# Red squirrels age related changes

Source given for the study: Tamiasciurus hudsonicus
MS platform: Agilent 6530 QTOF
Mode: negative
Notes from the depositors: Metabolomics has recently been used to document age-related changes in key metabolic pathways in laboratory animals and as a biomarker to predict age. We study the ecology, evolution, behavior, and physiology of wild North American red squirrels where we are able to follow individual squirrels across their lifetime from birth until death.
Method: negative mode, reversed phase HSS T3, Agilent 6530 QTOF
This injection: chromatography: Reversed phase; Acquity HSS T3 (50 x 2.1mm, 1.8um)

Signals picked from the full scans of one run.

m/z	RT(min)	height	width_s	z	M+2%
605.455	22.75	4.5e4	3	1	-
635.511	22.75	3.6e4	3	1	19
802.597	22.75	2.1e4	3	1	13
361.192	22.75	1.7e4	3	1	-
401.290	22.75	1.3e4	3	1	14
666.397	22.75	1.2e4	3	1	23
507.369	22.75	1.2e4	4	1	-
395.314	22.75	1.2e4	4	1	11
279.234	22.76	3.0e6	3	1	2
311.169	22.76	3.0e5	4	1	6
315.210	22.76	1.9e5	3	1	34
465.358	22.76	5.4e4	4	-	-
443.317	22.76	5.2e4	4	1	-
325.238	22.76	4.5e4	3	1	-
377.273	22.76	4.2e4	7	1	17
419.317	22.76	3.8e4	4	1	-
559.470	22.76	3.8e4	3	1	-
489.358	22.76	2.9e4	3	1	-
116.928	22.76	2.8e4	4	-	-
535.400	22.76	2.6e4	5	1	-
453.358	22.76	1.4e4	6	1	-
452.186	22.76	1.2e4	5	1	14
347.221	22.76	8.1e4	3	1	3
398.133	22.76	7.3e4	3	1	36
581.455	22.76	5.9e4	3	1	12
611.507	22.76	5.2e4	3	1	-
379.159	22.76	4.7e4	4	1	10
463.343	22.76	4.5e4	5	1	-
625.523	22.76	3.3e4	4	1	15
642.397	22.76	2.8e4	4	1	22
515.375	22.76	2.7e4	3	1	-
686.421	22.76	1.7e4	4	1	22
649.446	22.76	1.5e4	3	-	-
440.077	22.76	1.4e4	3	-	-
417.302	22.76	1.3e4	4	1	-
442.073	22.76	1.3e4	3	-	-
367.246	22.77	4.2e4	5	1	43
337.192	22.77	2.2e4	4	1	-
267.233	22.81	2.6e4	3	1	-
509.385	22.82	1.8e4	7	1	-
464.318	22.83	4.8e4	3	-	-
637.344	22.85	1.3e4	4	-	-
559.398	22.86	4.4e4	4	1	-
481.315	22.86	2.6e4	4	1	-
537.418	22.87	3.7e5	4	1	-
367.243	22.87	4.3e4	4	1	37
421.332	22.87	3.0e4	9	1	-
299.259	22.87	1.6e4	5	1	-
588.508	22.87	1.1e4	3	-	-
255.233	22.88	2.3e6	2	1	2
445.334	22.88	4.5e5	4	1	-
305.249	22.88	3.7e5	2	1	2
539.432	22.88	3.4e5	3	1	8
311.169	22.88	2.6e5	3	1	-
301.239	22.88	1.3e5	3	1	-
517.390	22.88	8.7e4	3	1	-
511.465	22.88	8.0e4	2	-	-
374.132	22.88	6.7e4	4	1	37
601.522	22.88	5.6e4	3	1	-
391.288	22.88	5.3e4	9	1	-
291.210	22.88	5.0e4	3	1	34
465.358	22.88	4.9e4	4	1	-
323.220	22.88	4.9e4	4	1	-
355.158	22.88	3.5e4	4	1	-
533.451	22.88	3.4e4	3	1	-
341.227	22.88	3.2e4	3	1	35
589.450	22.88	3.1e4	4	1	-
433.332	22.88	2.9e4	4	1	-
116.929	22.88	2.6e4	4	-	-
594.396	22.88	2.6e4	3	-	-
561.413	22.88	2.6e4	5	1	-
313.184	22.88	2.5e4	4	1	-
459.347	22.88	2.2e4	3	1	-
638.422	22.88	2.1e4	4	-	-
428.187	22.88	1.6e4	4	1	11
609.473	22.88	1.4e4	4	1	84
329.249	22.89	1.3e5	2	1	3
381.259	22.89	5.7e4	10	1	36
565.447	22.89	4.1e4	4	1	-
365.225	22.89	2.5e4	3	1	-
515.369	22.89	1.7e4	4	1	-
483.320	22.89	1.4e4	4	1	-
467.374	22.90	3.1e5	4	1	-
511.403	22.90	6.1e4	3	-	-
489.357	22.90	2.9e4	7	1	-
503.348	22.91	1.4e4	3	1	45
591.464	22.95	1.5e5	5	1	-
573.453	22.95	6.6e4	4	1	-
613.451	22.95	2.1e4	3	1	-
423.348	22.96	4.2e4	3	1	12
465.359	22.96	4.0e4	3	1	-
411.348	22.96	2.8e4	4	1	-
435.348	22.96	2.7e4	4	1	-
522.287	22.96	1.6e4	3	1	-
281.249	22.96	4.6e6	3	1	2
317.226	22.96	2.4e5	3	1	33
311.169	22.96	2.4e5	4	1	6
447.349	22.96	2.1e5	4	1	-
327.257	22.96	1.2e5	3	1	5
349.236	22.96	1.0e5	3	1	3
585.487	22.96	8.3e4	3	1	-
400.149	22.96	7.8e4	4	1	37
627.540	22.96	7.1e4	3	1	15
381.174	22.96	5.4e4	4	1	10
491.374	22.96	4.7e4	3	1	-
564.508	22.96	4.4e4	3	-	-
885.552	22.96	4.0e4	3	1	19
646.428	22.96	3.5e4	3	-	-
690.454	22.96	3.4e4	3	1	19
116.928	22.96	2.8e4	4	1	-
339.207	22.96	2.5e4	4	1	35
647.440	22.96	2.3e4	4	1	12
521.421	22.96	2.2e4	4	1	-
454.203	22.96	2.2e4	4	1	-
471.346	22.96	1.9e4	4	1	-
653.474	22.96	1.9e4	4	1	-
469.346	22.96	1.8e4	4	-	-
861.552	22.96	1.6e4	4	1	-
325.184	22.96	1.3e4	4	1	-
567.463	22.97	3.3e4	6	1	-
393.280	22.97	3.0e4	3	1	-
473.363	22.98	4.8e4	7	1	-
493.390	22.98	4.1e4	8	1	-
367.242	22.99	1.7e4	3	1	-
441.395	22.99	1.4e4	2	1	-
331.265	23.00	6.4e4	3	1	4
477.371	23.00	1.2e4	3	1	-
269.248	23.05	2.0e4	3	1	-
307.264	23.07	3.6e4	3	1	3
693.405	23.07	1.9e4	6	1	-
433.345	23.11	1.6e4	3	1	-
397.367	23.11	1.2e4	4	1	-
425.365	23.12	1.5e5	3	1	5
493.391	23.12	1.3e5	3	1	-
311.169	23.12	1.1e5	5	-	-
473.364	23.12	7.5e4	3	1	-
461.363	23.12	7.2e4	3	1	23
615.462	23.12	7.1e4	7	1	-
517.391	23.12	6.7e4	3	1	-
539.433	23.12	5.9e4	3	1	-
100.934	23.12	4.8e4	10	1	-
499.380	23.12	4.5e4	3	1	-
491.374	23.12	3.9e4	3	-	-
535.403	23.12	2.4e4	3	1	-
465.360	23.12	2.2e4	3	1	-
435.349	23.12	2.1e4	3	1	-
459.351	23.12	1.8e4	3	-	-
467.373	23.12	1.8e4	3	1	-
492.372	23.12	1.7e4	3	-	-
471.348	23.12	1.5e4	3	1	-
515.374	23.12	1.4e4	4	1	-
593.481	23.13	2.0e6	3	1	-
495.407	23.13	3.3e5	4	1	8
449.365	23.13	2.9e5	3	1	-
575.469	23.13	2.0e5	3	1	-
521.422	23.13	1.9e5	3	1	25
519.407	23.13	1.9e5	3	1	-
591.464	23.13	1.5e5	3	1	-
593.689	23.13	1.4e5	2	-	-
475.380	23.13	1.4e5	4	1	7
573.453	23.13	1.4e5	3	1	-
577.483	23.13	9.4e4	3	1	14
447.348	23.13	7.9e4	3	1	-
567.463	23.13	6.8e4	3	1	-
130.944	23.13	6.1e4	11	-	-
451.378	23.13	6.0e4	4	1	6
571.439	23.13	4.7e4	3	1	-
569.476	23.13	3.6e4	3	1	-
589.449	23.13	3.5e4	3	1	-
549.452	23.13	3.2e4	3	1	-
885.551	23.13	3.1e4	6	-	-
437.364	23.13	3.0e4	3	1	-
295.264	23.13	2.9e4	2	1	-
551.464	23.13	2.6e4	3	1	28
565.447	23.13	2.5e4	3	1	-
609.472	23.13	1.5e4	3	1	-
537.415	23.13	1.4e4	3	-	-
215.032	23.13	1.4e4	3	-	-
445.340	23.13	1.3e4	3	1	-
563.428	23.13	1.2e4	4	1	-
595.495	23.14	1.3e6	3	1	9
421.228	23.14	2.5e5	5	1	7
545.422	23.14	1.3e5	3	1	26
501.395	23.14	5.6e4	8	1	-
617.476	23.14	5.0e4	7	1	17
690.415	23.20	2.0e4	4	1	-
694.485	23.22	3.0e4	4	-	-
456.219	23.22	1.9e4	6	1	12
283.265	23.23	6.9e5	3	1	2
402.164	23.23	6.5e4	3	1	38
319.241	23.23	5.3e4	3	1	34
351.252	23.23	5.0e4	4	1	-
383.190	23.23	4.4e4	4	1	9
589.518	23.23	3.5e4	3	1	-
329.270	23.23	2.9e4	3	1	-
341.223	23.23	1.8e4	4	1	34
657.505	23.23	1.2e4	3	1	-
650.459	23.24	2.7e4	4	1	21
411.384	23.24	1.9e4	3	1	-
818.556	23.27	6.8e4	3	1	15
